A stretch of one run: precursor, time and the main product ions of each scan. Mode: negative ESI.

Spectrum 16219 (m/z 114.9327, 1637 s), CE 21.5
m/z = 57.920 59.012 68.994 70.894 97.930 99.924 114.933
Rel. Int. = 2 2 33 10 11 47 100

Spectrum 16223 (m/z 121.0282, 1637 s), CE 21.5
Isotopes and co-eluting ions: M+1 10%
m/z = 61.245 70.796 84.239 103.268 121.028
Rel. Int. = 3 18 3 3 100

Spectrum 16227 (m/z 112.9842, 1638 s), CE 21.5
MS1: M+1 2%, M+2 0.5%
m/z = 59.049 68.994 112.984
Rel. Int. = 2 100 10

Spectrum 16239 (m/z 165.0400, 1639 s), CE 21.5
m/z = 57.974 60.075 70.890 96.959 121.028 134.006 149.009 165.040
Rel. Int. = 17 7 36 10 72 17 100 65

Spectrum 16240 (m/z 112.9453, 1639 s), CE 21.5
m/z = 59.049 68.994
Rel. Int. = 2 100

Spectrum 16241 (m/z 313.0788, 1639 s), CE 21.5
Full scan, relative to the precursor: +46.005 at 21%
m/z = 63.056 75.007 90.066 91.021 97.973 112.984 163.839 195.854 255.233 280.917
Rel. Int. = 4 50 4 100 4 6 12 5 5 5

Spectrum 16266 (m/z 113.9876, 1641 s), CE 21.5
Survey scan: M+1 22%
m/z = 57.033 59.049 64.888 68.994 69.998 97.930 113.987
Rel. Int. = 4 5 2 100 89 15 17

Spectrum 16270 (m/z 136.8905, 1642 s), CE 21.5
m/z = 91.970 93.033 93.044 99.925 108.898 120.929 136.891
Rel. Int. = 1 17 2 1 1 2 100

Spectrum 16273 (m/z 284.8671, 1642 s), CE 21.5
m/z = 112.984 158.889 252.877 284.868
Rel. Int. = 2 9 100 4

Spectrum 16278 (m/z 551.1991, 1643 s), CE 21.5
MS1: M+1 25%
m/z = 68.994 112.984
Rel. Int. = 10 100

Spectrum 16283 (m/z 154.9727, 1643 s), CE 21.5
m/z = 58.990 60.986 68.994 101.037 112.984 154.973
Rel. Int. = 10 28 17 3 100 3

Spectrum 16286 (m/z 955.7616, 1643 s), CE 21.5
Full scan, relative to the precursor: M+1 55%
m/z = 158.975 176.118 191.173 332.796 747.884 758.782 798.898 895.655
Rel. Int. = 99 83 79 88 100 91 90 86

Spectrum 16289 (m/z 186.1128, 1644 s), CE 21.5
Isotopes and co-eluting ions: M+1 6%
m/z = 57.974 97.914 99.924 100.933 112.087 115.920 125.096 127.888 139.888 141.904 142.897 144.924 151.904 158.892 169.050 186.113
Rel. Int. = 3 5 5 3 3 5 43 4 6 5 69 2 2 100 3 83

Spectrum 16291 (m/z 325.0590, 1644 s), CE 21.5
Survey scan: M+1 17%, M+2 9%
m/z = 70.894 161.017 162.025 163.032 325.059
Rel. Int. = 1 1 31 16 100

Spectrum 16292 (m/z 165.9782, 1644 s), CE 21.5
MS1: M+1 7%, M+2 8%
m/z = 57.974 134.006 165.978
Rel. Int. = 1 1 100

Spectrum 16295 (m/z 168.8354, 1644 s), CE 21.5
m/z = 97.064 100.967 125.059 125.096 134.864 168.835
Rel. Int. = 1 1 2 9 2 100

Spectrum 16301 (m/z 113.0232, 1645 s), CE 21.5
m/z = 68.994
Rel. Int. = 100

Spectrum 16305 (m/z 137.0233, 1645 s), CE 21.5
m/z = 93.033 108.020 114.851 120.930 137.023
Rel. Int. = 83 14 7 16 100

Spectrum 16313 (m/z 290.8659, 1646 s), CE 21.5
m/z = 70.976 112.984 164.888 258.876 258.904 290.866
Rel. Int. = 7 8 13 100 2 4

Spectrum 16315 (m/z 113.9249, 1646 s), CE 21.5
m/z = 57.033 59.049 68.994 69.998 93.896 97.930 113.925
Rel. Int. = 3 4 100 87 2 10 72

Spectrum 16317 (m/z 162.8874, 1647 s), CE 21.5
m/z = 71.011 89.004 101.923 118.991 119.049 122.033
Rel. Int. = 100 26 32 92 92 24

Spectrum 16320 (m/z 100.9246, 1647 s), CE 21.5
m/z = 64.960 69.928 100.925
Rel. Int. = 2 19 100

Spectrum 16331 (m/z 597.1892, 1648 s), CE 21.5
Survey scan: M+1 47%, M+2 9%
m/z = 53.069 97.944 100.932 104.880 107.077 109.860 112.984 115.919 121.868 158.974 160.940 396.358 549.670
Rel. Int. = 2 2 15 3 2 2 15 48 2 100 2 2 3

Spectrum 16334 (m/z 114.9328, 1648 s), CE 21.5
m/z = 68.994 70.957 70.961 71.049 97.930 99.924 114.933
Rel. Int. = 34 5 6 3 10 37 100

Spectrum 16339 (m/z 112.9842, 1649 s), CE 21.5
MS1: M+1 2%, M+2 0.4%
m/z = 68.994 112.984
Rel. Int. = 100 10

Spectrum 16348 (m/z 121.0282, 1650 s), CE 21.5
m/z = 70.382 121.028
Rel. Int. = 30 100

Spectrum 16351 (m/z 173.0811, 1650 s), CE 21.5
m/z = 59.012 70.084 82.959 99.924 111.080 112.984 116.927 127.111 129.054 129.091 129.878 145.033 154.946 155.886 156.894 173.081
Rel. Int. = 7 32 4 4 42 8 7 6 5 5 32 3 4 10 8 100

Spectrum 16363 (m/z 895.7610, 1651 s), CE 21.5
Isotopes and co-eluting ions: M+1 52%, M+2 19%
m/z = 75.094 88.883 105.132 133.110 168.906 422.242 504.161 504.235 580.590 836.920
Rel. Int. = 73 73 74 91 77 91 100 79 90 92

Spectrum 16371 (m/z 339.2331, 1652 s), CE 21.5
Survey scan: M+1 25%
m/z = 163.112 339.233
Rel. Int. = 4 100

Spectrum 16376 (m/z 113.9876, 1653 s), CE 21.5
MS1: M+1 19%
m/z = 57.033 59.049 68.994 69.998 97.930 113.988
Rel. Int. = 2 4 100 90 9 18

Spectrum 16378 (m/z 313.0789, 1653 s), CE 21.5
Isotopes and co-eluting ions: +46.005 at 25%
m/z = 74.989 75.007 91.021 297.047
Rel. Int. = 3 10 100 5

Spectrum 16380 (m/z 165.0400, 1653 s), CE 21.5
m/z = 57.974 58.906 74.989 118.859 121.028 121.064 134.006 149.008 150.008 165.040
Rel. Int. = 3 2 4 2 15 2 5 100 5 72

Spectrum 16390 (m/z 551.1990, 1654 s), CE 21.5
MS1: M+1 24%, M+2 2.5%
m/z = 68.994 70.290 112.984
Rel. Int. = 10 3 100

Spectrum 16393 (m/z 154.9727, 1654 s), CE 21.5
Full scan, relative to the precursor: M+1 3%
m/z = 58.990 60.986 68.994 101.037 112.984 154.973
Rel. Int. = 11 25 18 2 100 3

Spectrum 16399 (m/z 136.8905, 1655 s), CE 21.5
m/z = 93.033 120.929 129.869 136.891
Rel. Int. = 24 2 2 100

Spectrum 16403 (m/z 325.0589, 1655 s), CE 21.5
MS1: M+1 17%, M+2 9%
m/z = 161.017 162.025 163.032 325.059
Rel. Int. = 1 31 16 100

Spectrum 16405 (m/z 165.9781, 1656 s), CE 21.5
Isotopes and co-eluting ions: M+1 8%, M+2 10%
m/z = 57.974 134.006 165.978
Rel. Int. = 1 1 100

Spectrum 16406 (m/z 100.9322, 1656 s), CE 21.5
m/z = 99.924 100.925 100.932 100.944 100.966 101.023
Rel. Int. = 32 49 100 17 2 1

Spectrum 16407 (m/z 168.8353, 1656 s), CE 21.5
m/z = 52.995 81.033 100.966 110.126 116.110 125.060 125.096 134.863 161.132 168.835
Rel. Int. = 1 1 1 1 1 2 10 1 1 100

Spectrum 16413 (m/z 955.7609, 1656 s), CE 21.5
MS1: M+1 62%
m/z = 70.021 166.962 453.311 770.637 790.939 936.624
Rel. Int. = 100 9 11 10 10 10

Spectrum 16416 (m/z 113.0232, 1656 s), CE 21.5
m/z = 68.994
Rel. Int. = 100

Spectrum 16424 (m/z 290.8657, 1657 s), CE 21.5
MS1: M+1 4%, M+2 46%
m/z = 112.984 164.888 258.876 290.867
Rel. Int. = 6 11 100 3

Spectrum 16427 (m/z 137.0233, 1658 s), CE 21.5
m/z = 93.033 108.020 108.898 137.023
Rel. Int. = 100 12 8 86

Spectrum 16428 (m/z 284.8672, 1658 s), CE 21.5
m/z = 70.975 70.979 112.984 158.890 221.804 223.028 252.877 284.868
Rel. Int. = 7 4 8 10 2 3 100 2

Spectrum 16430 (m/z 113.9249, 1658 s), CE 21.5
m/z = 57.033 59.049 68.994 69.998 97.930 101.882 113.925
Rel. Int. = 3 4 100 86 6 2 50

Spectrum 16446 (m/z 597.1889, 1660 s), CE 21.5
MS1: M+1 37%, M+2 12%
m/z = 69.928 70.030 100.932 112.984 115.919 158.974 474.195
Rel. Int. = 29 2 14 11 49 100 2

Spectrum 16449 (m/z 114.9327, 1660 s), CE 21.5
m/z = 51.063 61.969 68.994 83.067 96.055 97.930 99.924 114.933
Rel. Int. = 3 3 44 3 2 9 48 100

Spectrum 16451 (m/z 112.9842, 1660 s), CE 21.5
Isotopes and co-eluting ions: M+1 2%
m/z = 68.994 112.984
Rel. Int. = 100 10

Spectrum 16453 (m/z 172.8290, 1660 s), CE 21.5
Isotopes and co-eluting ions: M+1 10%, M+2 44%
m/z = 59.012 76.957 78.953 100.966 111.080 112.984 127.112 128.880 129.090 129.878 155.886 156.894 172.830
Rel. Int. = 1 1 1 1 8 2 1 1 1 3 1 2 100

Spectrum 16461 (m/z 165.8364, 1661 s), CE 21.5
m/z = 57.974 70.105 134.006 149.008 165.836
Rel. Int. = 6 10 12 6 100

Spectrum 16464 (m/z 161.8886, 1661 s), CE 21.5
m/z = 69.040 71.975 100.925 118.028 118.923 118.992 161.892
Rel. Int. = 1 1 2 2 2 1 100

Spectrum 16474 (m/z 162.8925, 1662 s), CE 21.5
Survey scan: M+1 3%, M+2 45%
m/z = 60.926 101.922 118.923 118.991 119.049 162.893
Rel. Int. = 1 1 1 3 3 100

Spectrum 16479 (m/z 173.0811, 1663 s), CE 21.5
m/z = 53.001 59.012 61.987 76.957 78.953 99.924 100.966 111.080 112.984 128.880 129.055 129.091 129.878 136.863 150.062 154.946 156.894 173.081
Rel. Int. = 4 7 5 5 7 6 5 52 15 5 4 6 26 3 3 4 7 100

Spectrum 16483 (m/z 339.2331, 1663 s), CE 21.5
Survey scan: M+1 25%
m/z = 163.111 339.233
Rel. Int. = 4 100

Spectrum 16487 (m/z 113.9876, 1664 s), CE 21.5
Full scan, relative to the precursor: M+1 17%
m/z = 57.033 59.049 62.028 65.032 68.902 68.994 69.998 81.041 94.972 97.930 113.988
Rel. Int. = 4 5 2 3 2 100 91 3 2 9 21

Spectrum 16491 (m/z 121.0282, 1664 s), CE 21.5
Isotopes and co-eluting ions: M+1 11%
m/z = 65.643 70.860 70.864 79.558 97.707 121.028
Rel. Int. = 3 8 10 3 3 100

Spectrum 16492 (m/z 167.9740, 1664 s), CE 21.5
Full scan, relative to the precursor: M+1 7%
m/z = 100.966 132.867 153.005 167.974
Rel. Int. = 3 11 4 100

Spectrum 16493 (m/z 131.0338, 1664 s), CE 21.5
m/z = 61.038 85.064 87.044 99.924 113.925 131.034
Rel. Int. = 15 25 82 25 100 38

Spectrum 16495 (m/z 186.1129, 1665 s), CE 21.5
m/z = 57.967 57.974 70.884 71.095 71.100 84.993 97.914 99.924 115.920 125.096 127.888 128.107 135.152 139.888 141.904 142.897 158.892 186.113
Rel. Int. = 2 6 2 6 11 2 3 3 4 55 5 3 3 8 5 57 83 100

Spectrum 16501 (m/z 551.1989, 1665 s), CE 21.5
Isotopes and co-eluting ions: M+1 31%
m/z = 68.994 112.984
Rel. Int. = 10 100

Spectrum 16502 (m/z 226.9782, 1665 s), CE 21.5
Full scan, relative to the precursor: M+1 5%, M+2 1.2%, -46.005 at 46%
m/z = 68.994 112.984
Rel. Int. = 8 100

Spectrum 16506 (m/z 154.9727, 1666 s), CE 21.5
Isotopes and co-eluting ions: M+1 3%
m/z = 58.990 60.986 68.994 70.029 101.037 112.984 154.973
Rel. Int. = 11 27 18 3 3 100 3

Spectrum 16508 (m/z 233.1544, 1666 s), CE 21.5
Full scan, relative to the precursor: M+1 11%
m/z = 72.916 112.984 116.919 137.003 138.999 158.892 159.893 161.889 188.941 200.865 200.939 201.863 201.939 233.153
Rel. Int. = 1 3 1 1 12 1 1 1 5 2 4 1 4 100

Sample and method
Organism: Solanum lycopersicum
MS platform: Thermo Q Exactive Plus Orbitrap
Study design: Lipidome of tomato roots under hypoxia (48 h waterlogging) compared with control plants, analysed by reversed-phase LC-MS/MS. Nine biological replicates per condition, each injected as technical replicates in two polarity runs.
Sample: material: roots; method: C30 reversed phase, negative mode; treatment: control (no waterlogging); extract: isopropanol/chloroform/methanol lipid extraction; strain: Moneymaker
Project: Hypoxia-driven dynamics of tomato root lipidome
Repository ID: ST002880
